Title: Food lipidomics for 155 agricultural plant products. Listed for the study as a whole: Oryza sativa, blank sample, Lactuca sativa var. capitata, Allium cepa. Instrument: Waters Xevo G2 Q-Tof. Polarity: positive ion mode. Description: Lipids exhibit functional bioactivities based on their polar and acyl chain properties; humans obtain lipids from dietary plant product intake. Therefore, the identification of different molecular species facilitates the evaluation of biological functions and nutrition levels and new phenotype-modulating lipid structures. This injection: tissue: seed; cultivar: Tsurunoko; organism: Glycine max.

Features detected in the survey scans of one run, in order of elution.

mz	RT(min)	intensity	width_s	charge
970.8246	7.21	8.2e2	16	-
991.8156	7.21	7.8e2	17	-
1000.8098	7.21	7.8e2	10	1
917.6043	7.21	7.5e2	16	-
923.7413	7.21	7.3e2	31	-
915.3962	7.21	5.9e2	10	-
251.1825	7.25	1.6e3	41	-
839.6886	7.25	1.2e3	8	-
936.6966	7.25	9.3e2	14	-
936.8498	7.25	6.9e2	10	-
867.7744	7.28	2.3e3	12	1
716.5083	7.28	8.7e2	32	-
271.1572	7.28	7.3e2	6	-
193.1402	7.28	5.8e2	12	-
255.1577	7.28	5.6e2	44	-
937.7184	7.32	2.3e3	8	-
987.8509	7.32	1.9e3	10	-
190.9582	7.32	1.4e3	45	-
1032.8789	7.32	1.3e3	8	-
924.7816	7.32	8.5e2	12	-
691.5120	7.32	7.4e2	28	-
171.1487	7.32	7.2e2	24	-
875.7566	7.34	1.5e3	14	-
878.7648	7.34	1.2e3	8	-
715.5126	7.34	1.1e3	35	-
980.8001	7.34	8.4e2	10	-
420.3223	7.34	7.3e2	12	-
910.7593	7.37	7.6e2	20	-
906.8108	7.37	7.0e2	16	-
155.1066	7.37	5.4e2	17	-
898.7613	7.41	1.2e3	11	-
857.7759	7.41	6.2e2	13	-
718.5204	7.41	5.9e2	23	-
1004.8489	7.44	2.1e3	9	-
871.7374	7.44	1.5e3	9	-
934.7934	7.44	1.1e3	14	-
973.8221	7.44	9.6e2	9	-
960.8400	7.47	1.9e3	16	-
1030.8934	7.47	8.2e2	17	-
1002.8609	7.47	7.3e2	15	-
984.8309	7.51	2.0e3	13	-
914.5236	7.51	1.9e3	13	-
1045.8824	7.51	1.8e3	10	-
1044.8629	7.51	1.6e3	18	-
944.7324	7.51	1.4e3	15	1
989.8618	7.51	7.7e2	19	-
427.3817	7.55	1.3e3	11	-
881.7105	7.55	1.0e3	17	-
857.7505	7.55	8.5e2	22	-
420.3090	7.55	6.2e2	13	-
149.0258	7.58	1.3e3	13	-
876.7638	7.62	1.6e3	26	-
188.9585	7.62	1.4e3	60	-
712.4922	7.62	7.7e2	15	-
949.7753	7.65	2.0e3	12	-
915.6547	7.65	1.4e3	8	-
907.7976	7.65	1.2e3	13	-
965.7922	7.65	6.6e2	8	-
1006.8416	7.65	5.7e2	14	-
946.7493	7.68	1.3e3	30	-
981.7934	7.68	1.1e3	8	1
990.8347	7.71	7.9e2	25	-
251.1866	7.76	1.4e3	43	-
961.8444	7.76	9.4e2	46	-
917.9192	7.76	7.5e2	14	-
950.7596	7.76	7.4e2	27	-
924.7510	7.79	8.8e2	13	-
1032.8690	7.82	1.5e3	6	-
961.8189	7.82	1.1e3	17	-
831.7274	7.86	1.8e3	15	-
792.6938	7.86	1.7e3	9	-
998.8106	7.89	1.2e3	11	-
984.7955	7.89	1.1e3	13	-
984.8331	7.89	1.1e3	17	-
994.8122	7.89	6.5e2	27	-
900.7747	7.93	1.8e3	9	-
901.0283	7.93	1.1e3	9	-
901.6963	7.97	1.9e3	17	-
949.8474	7.97	1.7e3	11	-
982.8063	7.97	1.0e3	15	-
419.3167	8.07	1.8e3	13	-
975.8433	8.07	1.7e3	21	-
915.7934	8.11	1.3e3	8	-
149.9288	8.11	1.2e3	28	-
129.1022	8.11	9.9e2	10	-
998.8337	8.11	7.0e2	13	-
853.7114	8.18	2.0e3	15	-
1001.8523	8.18	1.2e3	11	-
898.5028	8.22	1.6e3	11	-
894.6120	8.26	1.0e3	11	-
952.8404	8.26	9.5e2	22	-
997.8215	8.26	7.9e2	15	-
597.4823	8.26	7.6e2	11	-
976.8018	8.26	6.1e2	17	-
953.8289	8.29	1.5e3	9	-
998.8655	8.33	1.4e3	8	-
690.5069	8.36	2.0e3	13	-
714.5045	8.36	2.0e3	9	-
961.8519	8.36	1.2e3	9	-
975.8781	8.39	1.9e3	11	-
951.8069	8.39	1.3e3	24	-
917.7880	8.39	1.1e3	11	-
956.7956	8.44	1.1e3	26	-
599.4960	8.47	1.8e3	20	-
883.7482	8.58	8.0e2	15	-
882.9739	8.58	6.1e2	11	-
996.8596	8.61	7.9e2	9	-
905.7486	8.65	1.3e3	13	-
251.1853	8.65	1.2e3	17	-
985.8499	8.65	1.1e3	22	1
1000.8522	8.65	8.8e2	22	-
929.8413	8.65	7.1e2	15	-
947.8420	8.69	1.8e3	11	1
1017.8809	8.69	6.7e2	13	-
870.7469	8.72	2.1e3	17	-
392.2893	8.72	7.0e2	13	-
907.7445	8.72	6.8e2	15	-
716.5169	8.72	6.7e2	26	-
939.6366	8.76	1.9e3	10	-
953.8208	8.76	1.4e3	15	-
810.7553	8.76	1.0e3	8	-
976.8893	8.76	8.7e2	13	-
228.1923	8.76	7.2e2	10	-
895.7272	8.79	1.8e3	10	-
930.8148	8.79	1.7e3	15	-
958.8361	8.86	1.1e3	28	-
949.8400	8.86	9.2e2	26	-
836.7594	8.90	1.5e3	21	-
998.8671	8.90	1.2e3	11	-
884.5280	8.94	9.2e2	15	-
1042.6730	8.94	7.6e2	9	-
883.8695	8.97	7.6e2	13	-
941.6526	8.97	6.9e2	19	-
948.8497	9.01	1.9e3	9	1
1018.8990	9.01	1.7e3	10	-
928.6900	9.01	1.5e3	9	-
988.8538	9.01	1.1e3	24	-
251.1870	9.04	8.8e2	11	-
895.7411	9.04	7.8e2	21	-
419.3166	9.08	1.7e3	17	-
690.5047	9.08	1.3e3	13	-
715.5045	9.08	9.9e2	13	-
149.0242	9.08	7.0e2	13	-
980.8843	9.12	2.1e3	7	-
871.7078	9.12	1.7e3	7	-
188.9606	9.12	1.2e3	15	-
427.3766	9.12	7.0e2	17	-
279.1632	9.12	6.5e2	17	-
964.8375	9.19	9.7e2	10	-
880.5295	9.19	6.0e2	13	-
966.6724	9.22	1.6e3	8	-
859.7625	9.22	1.1e3	6	-
897.7051	9.22	1.0e3	15	-
1008.9022	9.22	8.1e2	10	-
838.7781	9.22	5.8e2	15	-
1002.9002	9.25	9.4e2	27	-
604.5331	9.29	1.9e3	11	-
902.2407	9.29	1.4e3	11	-
990.8597	9.29	8.0e2	15	1
959.8665	9.32	2.0e3	11	-
885.8049	9.32	1.6e3	17	-
976.8503	9.32	1.2e3	23	-
986.8633	9.32	9.9e2	15	1
279.1568	9.40	1.0e3	41	-
982.8557	9.40	8.3e2	9	-
975.8418	9.40	7.9e2	15	-
1004.8879	9.43	9.1e2	15	-
103.1116	9.43	9.0e2	27	-
990.8799	9.43	7.9e2	19	-
1013.8735	9.43	6.5e2	13	-
392.2849	9.47	1.2e3	10	-
399.3458	9.47	1.1e3	16	-
714.5066	9.50	2.1e3	17	-
976.8927	9.50	1.3e3	21	-
1002.8845	9.50	1.2e3	16	-
1172.9812	9.50	8.8e2	6	-
1016.8738	9.50	8.0e2	13	-
895.7859	9.53	1.6e3	8	-
171.1494	9.53	1.1e3	16	-
155.1064	9.53	6.1e2	14	-
849.7773	9.57	9.0e2	18	-
716.5153	9.57	7.7e2	19	-
875.7912	9.60	1.4e3	22	-
848.7589	9.60	1.3e3	21	-
712.4853	9.60	1.1e3	10	-
427.3770	9.64	1.3e3	41	1
1009.9067	9.64	9.8e2	8	-
962.8647	9.64	8.4e2	10	-
831.7320	9.64	7.2e2	12	-
977.8634	9.67	5.7e2	17	-
873.7640	9.70	1.2e3	14	-
935.8553	9.70	1.1e3	12	-
992.8715	9.70	6.9e2	15	-
1034.9245	9.74	2.1e3	17	1
904.3626	9.74	9.8e2	11	-
984.8736	9.77	1.2e3	13	-
927.7602	9.77	8.7e2	8	-
1175.9854	9.77	5.6e2	13	-
714.5043	9.81	2.0e3	50	-
988.8835	9.81	1.5e3	21	1
987.8941	9.81	1.1e3	10	-
961.8648	9.81	1.0e3	15	-
1004.9035	9.81	9.8e2	10	-
892.7457	9.81	7.3e2	19	-
716.5283	9.81	6.0e2	19	-
1001.8931	9.84	2.1e3	17	-
899.7727	9.84	1.7e3	10	-
952.7735	9.84	1.6e3	14	-
932.7149	9.84	1.6e3	14	-
1060.9402	9.84	1.4e3	8	-
937.8025	9.88	2.2e3	10	-
228.1984	9.88	8.9e2	20	-
1000.8834	9.91	1.9e3	18	-
228.1918	9.91	1.5e3	21	-
1012.8952	9.94	1.4e3	16	-
1013.9021	9.98	1.5e3	16	-
1028.9014	9.98	1.4e3	14	1
895.7697	9.98	1.2e3	26	-
899.8057	10.01	1.3e3	24	-
1073.9596	10.01	1.2e3	10	-
1044.8965	10.01	9.6e2	12	-
1074.9395	10.01	8.7e2	10	-
691.5092	10.01	7.6e2	20	-
309.2260	10.01	5.9e2	32	-
392.2948	10.04	8.4e2	16	-
1022.9229	10.10	2.2e3	10	-
190.9574	10.10	1.1e3	14	-
1176.9931	10.10	8.3e2	16	-
1004.8070	10.14	9.6e2	8	-
420.3156	10.14	8.4e2	50	-
978.8919	10.14	7.4e2	8	-
1098.9614	10.14	6.4e2	8	-
988.8395	10.17	2.2e3	12	1
901.7882	10.17	2.0e3	18	-
894.7631	10.17	1.2e3	16	-
392.2788	10.17	1.1e3	16	-
193.1445	10.17	9.6e2	67	-
871.7575	10.17	7.9e2	14	-
1038.9414	10.17	5.7e2	8	-
1048.9535	10.20	1.3e3	10	-
1010.9030	10.20	6.0e2	22	-
712.5004	10.20	5.6e2	33	-
1011.9030	10.24	2.3e3	8	1
934.7652	10.24	2.0e3	8	-
690.5058	10.24	1.5e3	90	-
933.0178	10.24	1.1e3	10	-
848.7678	10.24	1.0e3	23	-
169.0872	10.24	8.4e2	40	-
1003.9063	10.28	2.1e3	9	1
903.8209	10.28	2.0e3	23	-
1062.9518	10.28	1.7e3	13	-
211.1314	10.28	9.7e2	10	-
870.7412	10.28	8.5e2	22	1
449.3427	10.28	7.4e2	8	-
988.9178	10.31	1.4e3	13	-
1178.9947	10.31	8.6e2	9	-
151.0993	10.31	8.3e2	21	-
1016.9210	10.31	7.8e2	10	-
1028.9164	10.34	1.8e3	14	-
960.0326	10.34	1.2e3	9	-
1089.9719	10.34	9.8e2	7	-
959.2462	10.34	6.1e2	10	-
1015.9154	10.34	5.8e2	16	-
1180.0232	10.34	5.8e2	9	-
1002.8865	10.37	1.3e3	15	-
1028.9324	10.39	1.9e3	8	-
427.3871	10.39	1.3e3	9	-
1090.9681	10.42	6.5e2	7	-
279.1556	10.43	1.5e3	14	-
875.7793	10.43	1.2e3	35	-
428.3830	10.43	7.1e2	12	-
715.5102	10.43	5.9e2	14	-
1100.9646	10.48	1.9e3	11	1
1054.9365	10.48	1.8e3	9	-
691.5109	10.48	6.7e2	14	1
171.1528	10.51	7.4e2	24	-
213.1528	10.51	6.9e2	9	-
123.0811	10.51	6.9e2	20	-
899.7814	10.53	1.8e3	34	-
904.8301	10.53	8.4e2	13	-
237.1691	10.53	5.5e2	17	-
949.8739	10.58	1.5e3	17	-
993.8238	10.58	8.6e2	10	-
227.1320	10.58	7.6e2	13	-
1016.9110	10.58	5.8e2	9	-
280.1631	10.60	5.6e2	7	-
251.1858	10.63	1.6e3	72	-
171.1474	10.63	1.4e3	11	-
950.8483	10.63	8.1e2	10	-
103.1120	10.64	1.5e3	25	-
1015.9188	10.64	7.7e2	4	-
874.8084	10.64	7.0e2	25	-
719.4650	10.64	5.7e2	11	-
934.7701	10.67	1.9e3	5	-
1004.9250	10.67	1.8e3	11	-
1005.9162	10.67	1.5e3	9	-
1017.8998	10.67	9.5e2	8	-
169.0830	10.67	7.9e2	8	-
393.2867	10.67	6.9e2	7	-
1181.0305	10.67	6.8e2	8	-
903.8220	10.67	6.1e2	20	-
114.0918	10.67	5.6e2	22	-
903.8342	10.69	7.9e2	13	-
123.9315	10.69	6.5e2	8	-
950.9208	10.71	7.4e2	14	-
116.1073	10.71	5.6e2	8	-
989.9485	10.73	1.4e3	9	-
894.7481	10.73	1.4e3	14	-
1090.9918	10.73	8.9e2	10	1
1016.9210	10.73	8.8e2	7	-
1039.9429	10.73	7.0e2	8	-
877.7983	10.73	5.7e2	9	-
967.8677	10.76	2.1e3	8	-
1076.9816	10.76	1.9e3	10	1
873.7801	10.76	1.1e3	11	-
962.7938	10.76	1.1e3	10	-
905.8183	10.76	7.7e2	10	-
371.3176	10.76	6.9e2	44	-
1034.9256	10.76	6.0e2	11	1
715.5222	10.76	5.5e2	20	-
1023.7939	10.76	5.5e2	7	-
961.7644	10.79	2.1e3	16	-
190.9578	10.79	1.1e3	53	-
960.6184	10.79	1.1e3	8	-
716.5180	10.79	6.4e2	12	-
848.7543	10.79	6.1e2	12	-
1044.9453	10.79	5.5e2	14	1
1017.9379	10.81	6.9e2	11	-
193.1409	10.83	9.3e2	7	-
714.5089	10.84	1.6e3	18	-
163.1318	10.84	8.5e2	12	-
444.4033	10.84	5.6e2	7	-
1057.9498	10.86	1.3e3	7	1
1102.9886	10.86	8.6e2	8	1
988.7805	10.86	6.3e2	9	-
280.1643	10.86	5.6e2	7	-
193.1449	10.88	1.1e3	36	-
1056.9568	10.88	1.0e3	11	-
953.8546	10.92	1.5e3	7	1
894.7600	10.92	9.2e2	16	-
877.8245	10.92	6.2e2	6	-
969.8257	10.93	6.8e2	6	-
1015.9482	10.94	2.0e3	13	-
874.7854	10.94	1.7e3	37	1
371.3119	10.94	9.4e2	8	-
155.1068	10.94	6.0e2	6	-
102.0909	10.96	8.6e2	6	-
420.3182	10.98	1.4e3	21	1
151.0966	10.98	1.1e3	18	-
227.1296	10.98	1.0e3	11	-
139.0501	10.98	7.4e2	4	-
903.8104	10.98	6.6e2	13	-
1053.9476	10.99	1.7e3	6	1
1017.9542	10.99	8.6e2	4	-
195.1310	10.99	7.4e2	8	-
449.3286	10.99	7.3e2	5	-
167.1055	10.99	6.4e2	9	-
228.1951	11.01	1.8e3	49	-
251.1868	11.01	1.5e3	6	-
399.3450	11.02	1.1e3	38	-
877.7913	11.02	9.1e2	4	-
989.9319	11.02	6.0e2	6	-
979.8652	11.04	2.1e3	13	1
393.2835	11.05	5.4e2	6	-
901.7981	11.06	1.1e3	10	-
895.7505	11.06	1.1e3	10	-
392.2867	11.07	2.1e3	75	1
714.4950	11.07	1.1e3	10	-
371.3158	11.07	8.5e2	4	-
141.0885	11.07	6.3e2	4	-
235.1606	11.07	5.7e2	4	-
894.7590	11.08	1.1e3	5	-
1005.8741	11.08	8.5e2	4	1
237.1741	11.08	8.2e2	2	-
1016.9489	11.09	1.2e3	5	-
902.8114	11.10	1.8e3	18	-
149.0238	11.10	1.6e3	71	-
251.1866	11.10	1.4e3	6	-
937.8958	11.10	9.1e2	9	-
129.1026	11.11	1.1e3	85	-
128.1089	11.11	6.1e2	5	-
872.7665	11.12	1.4e3	8	-
875.7887	11.12	1.3e3	9	-
1005.9115	11.12	1.2e3	3	-
877.8019	11.12	1.2e3	5	-
984.8173	11.15	1.8e3	5	1
969.8801	11.15	1.4e3	5	-
902.7890	11.15	1.0e3	3	-
1041.9422	11.15	9.6e2	6	-
870.7637	11.15	8.1e2	5	-
936.9141	11.15	6.5e2	3	-
167.1104	11.15	5.4e2	3	-
941.8450	11.15	5.4e2	5	-
978.8529	11.16	9.5e2	7	-
207.1611	11.16	7.1e2	8	-
1092.9932	11.16	5.9e2	3	-
983.8313	11.17	2.2e3	3	-
1127.0611	11.17	9.9e2	9	-
139.0494	11.18	7.2e2	8	-
1078.9928	11.19	1.0e3	5	1
